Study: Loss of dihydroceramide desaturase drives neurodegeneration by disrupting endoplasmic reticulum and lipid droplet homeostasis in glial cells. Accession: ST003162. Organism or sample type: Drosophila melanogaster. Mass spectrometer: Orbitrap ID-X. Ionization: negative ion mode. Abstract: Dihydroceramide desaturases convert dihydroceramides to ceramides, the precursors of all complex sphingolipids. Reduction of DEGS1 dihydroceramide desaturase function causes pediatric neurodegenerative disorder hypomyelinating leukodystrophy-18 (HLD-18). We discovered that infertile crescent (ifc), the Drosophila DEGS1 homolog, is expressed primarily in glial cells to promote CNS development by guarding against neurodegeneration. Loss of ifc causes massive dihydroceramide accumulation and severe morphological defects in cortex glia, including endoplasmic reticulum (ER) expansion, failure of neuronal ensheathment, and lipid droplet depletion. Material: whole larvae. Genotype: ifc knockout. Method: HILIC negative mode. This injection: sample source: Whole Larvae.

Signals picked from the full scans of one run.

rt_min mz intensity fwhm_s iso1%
4.59 99.020 6.3e4 7 -
4.59 349.058 2.8e4 8 -
4.59 351.056 2.3e4 8 -
4.59 96.977 2.1e4 5 -
4.59 196.054 1.6e4 3 -
4.59 172.063 1.3e4 2 -
4.59 115.004 1.4e5 6 -
4.59 116.934 2.7e4 60 -
4.59 373.038 1.4e4 9 -
4.60 76.970 6.9e4 6 -
4.60 113.024 3.1e4 5 -
4.61 349.059 1.7e4 4 -
4.61 117.069 1.5e4 8 -
4.62 132.929 1.9e4 36 -
4.62 373.039 1.8e4 5 -
4.63 128.072 1.4e4 8 -
4.64 87.009 1.4e5 11 -
4.64 89.025 1.4e5 2 -
4.64 88.040 8.6e4 13 -
4.64 114.936 5.3e4 5 -
4.64 359.042 4.4e4 7 18
4.64 130.041 1.7e4 5 -
4.65 125.899 1.6e4 49 -
4.66 114.936 4.8e4 9 -
4.66 173.489 1.7e4 13 -
4.67 116.928 8.6e4 5 -
4.67 113.024 7.1e4 4 6
4.68 101.024 7.0e4 2 -
4.68 175.030 3.5e4 2 -
4.68 116.074 3.2e4 7 -
4.68 274.951 3.0e4 8 -
4.69 128.035 1.5e5 5 -
4.69 359.043 2.1e4 2 24
4.69 120.012 2.0e4 12 -
4.70 363.074 7.0e4 9 12
4.70 141.021 3.9e4 4 -
4.70 785.156 2.0e4 5 -
4.70 470.063 1.4e4 3 -
4.71 76.970 4.4e4 6 -
4.71 294.029 2.1e4 12 -
4.71 173.488 1.7e4 9 -
4.72 115.053 4.5e4 4 -
4.72 179.056 3.2e4 5 -
4.72 391.572 2.7e4 9 29
4.73 113.024 1.1e5 2 -
4.74 362.077 1.7e4 9 -
4.74 112.040 1.3e4 15 -
4.75 215.033 1.3e5 7 -
4.75 101.024 1.2e5 5 -
4.75 784.153 6.3e4 9 30
4.75 217.030 3.7e4 7 -
4.75 131.035 2.9e4 13 -
4.75 119.035 2.3e4 18 -
4.75 211.084 2.2e4 9 12
4.75 87.009 5.1e4 2 -
4.76 89.024 1.5e5 2 -
4.78 116.928 7.0e4 4 -
4.78 71.014 6.4e4 13 -
4.78 112.052 4.5e4 7 8
4.78 366.109 3.8e4 8 -
4.78 90.010 2.8e4 9 -
4.79 113.024 1.2e5 6 7
4.79 143.035 8.3e4 12 8
4.79 97.004 2.2e4 10 -
4.79 178.037 2.0e4 9 -
4.79 125.024 1.6e4 17 -
4.79 119.025 4.4e4 11 -
4.79 176.056 2.0e4 7 -
4.79 337.062 1.4e4 4 -
4.80 129.019 7.1e4 29 -
4.80 114.936 3.4e4 3 -
4.80 90.010 3.2e4 2 -
4.80 202.083 1.6e4 6 -
4.80 146.046 1.4e4 11 -
4.81 134.895 5.1e4 8 -
4.81 91.030 5.1e4 3 -
4.81 130.041 2.0e4 11 -
4.81 193.013 1.4e4 5 -
4.82 256.060 2.5e4 9 -
4.82 136.892 1.4e4 8 -
4.83 102.056 1.9e4 6 -
4.85 383.100 1.1e5 5 10
4.85 112.052 5.1e4 5 -
4.85 201.088 1.6e4 8 -
4.86 128.035 1.7e5 14 -
4.86 147.030 7.5e4 40 6
4.86 91.030 6.3e4 3 -
4.86 382.104 2.2e4 7 -
4.86 291.049 1.7e4 8 -
4.87 281.088 5.0e4 8 -
4.87 269.030 3.2e4 6 -
4.88 116.928 3.1e4 2 -
4.88 194.082 1.6e4 3 -
4.89 112.052 5.7e4 2 -
4.89 90.010 4.0e4 5 -
4.90 168.078 5.9e4 10 8
4.90 102.056 3.2e4 11 -
4.90 157.052 2.3e4 9 -
4.90 231.099 1.9e4 12 -
4.92 91.022 9.9e4 6 -
4.92 359.157 2.4e4 10 15
4.92 222.978 1.8e4 8 -
4.92 91.030 6.7e4 3 -
4.92 141.021 5.4e4 15 -
4.92 191.020 4.4e4 13 -
4.92 74.025 3.6e4 5 -
4.92 394.077 2.2e4 7 -
4.92 130.041 2.1e4 4 -
4.92 332.075 1.7e4 7 -
4.94 114.936 3.6e4 5 -
4.94 181.072 1.9e4 2 -
4.95 76.970 5.8e4 12 -
4.95 175.061 1.3e4 8 -
4.96 88.040 1.0e5 13 -
4.96 83.025 6.8e4 14 -
4.96 95.980 3.3e4 4 -
4.96 130.041 1.9e4 2 -
4.96 202.048 1.6e4 3 -
4.97 97.041 6.2e4 2 -
4.97 112.052 5.5e4 5 -
4.97 110.940 2.1e4 52 -
4.99 130.041 1.6e4 4 -
4.99 288.120 1.3e4 11 -
5.00 91.030 7.3e4 4 -
5.01 95.980 3.0e4 3 -
5.01 174.077 1.4e4 2 -
5.02 141.021 5.2e4 6 -
5.02 106.041 1.9e4 27 -
5.02 114.936 4.1e4 4 -
5.03 134.061 3.9e4 3 -
5.04 97.041 6.0e4 4 -
5.04 245.078 3.2e4 10 -
5.04 113.036 2.9e4 17 -
5.04 214.072 1.7e4 16 -
5.05 91.022 1.1e5 9 -
5.05 135.945 6.3e4 29 -
5.05 164.043 5.0e4 8 -
5.05 177.041 1.5e4 13 -
5.05 134.061 4.5e4 5 11
5.05 92.025 3.6e4 8 -
5.05 112.986 2.6e4 15 -
5.06 76.970 7.6e4 9 -
5.06 391.155 3.1e4 10 21
5.06 206.046 1.6e4 6 -
5.06 463.160 1.6e4 6 -
5.06 243.099 1.3e4 3 -
5.07 128.035 2.1e5 10 -
5.07 116.072 1.9e5 3 -
5.07 202.049 1.5e5 14 -
5.07 361.140 1.3e5 5 -
5.07 383.122 1.0e5 9 23
5.07 99.020 7.0e4 21 -
5.07 112.052 6.1e4 25 -
5.07 103.040 4.2e4 29 -
5.07 174.077 2.5e4 6 -
5.07 360.130 2.0e4 10 -
5.07 323.098 2.0e4 15 -
5.07 363.149 1.8e4 7 -
5.07 522.185 1.8e4 5 26
5.08 88.040 1.1e5 4 -
5.08 162.056 6.0e4 7 11
5.08 107.050 4.4e4 9 -
5.08 173.488 4.0e4 6 -
5.08 130.041 1.7e4 9 -
5.09 116.072 1.7e5 3 -
5.09 522.248 1.2e5 6 23
5.09 181.064 1.1e5 8 13
5.09 136.077 2.5e4 10 -
5.09 157.052 2.5e4 6 -
5.09 183.074 1.9e4 7 -
5.09 216.043 1.8e4 4 -
5.09 172.063 1.7e4 39 -
5.09 158.036 1.6e4 5 -
5.10 341.171 2.0e5 7 17
5.10 178.051 1.5e5 24 -
5.10 362.145 1.2e5 8 -
5.10 95.980 3.6e4 12 -
5.10 342.174 3.0e4 8 -
5.10 222.098 2.8e4 11 -
5.10 223.073 2.8e4 8 -
5.10 189.077 1.9e4 9 -
5.10 346.055 1.9e4 4 -
5.10 169.098 1.4e4 11 -
5.11 91.030 7.5e4 15 -
5.11 202.072 2.2e4 3 -
5.11 94.038 1.6e4 8 -
5.11 154.947 1.4e4 19 -
5.11 180.072 1.3e5 5 -
5.11 180.075 3.4e4 3 -
5.12 146.082 1.2e5 7 7
5.12 165.042 2.8e4 7 -
5.12 112.986 2.6e4 40 -
5.12 173.489 2.5e4 10 -
5.12 241.012 1.7e4 8 -
5.13 74.025 4.6e4 13 -
5.13 135.045 3.6e4 26 -
5.13 100.040 1.3e4 13 -
5.14 91.022 1.1e5 3 -
5.14 166.035 2.4e4 6 -
5.14 187.109 4.3e4 8 -
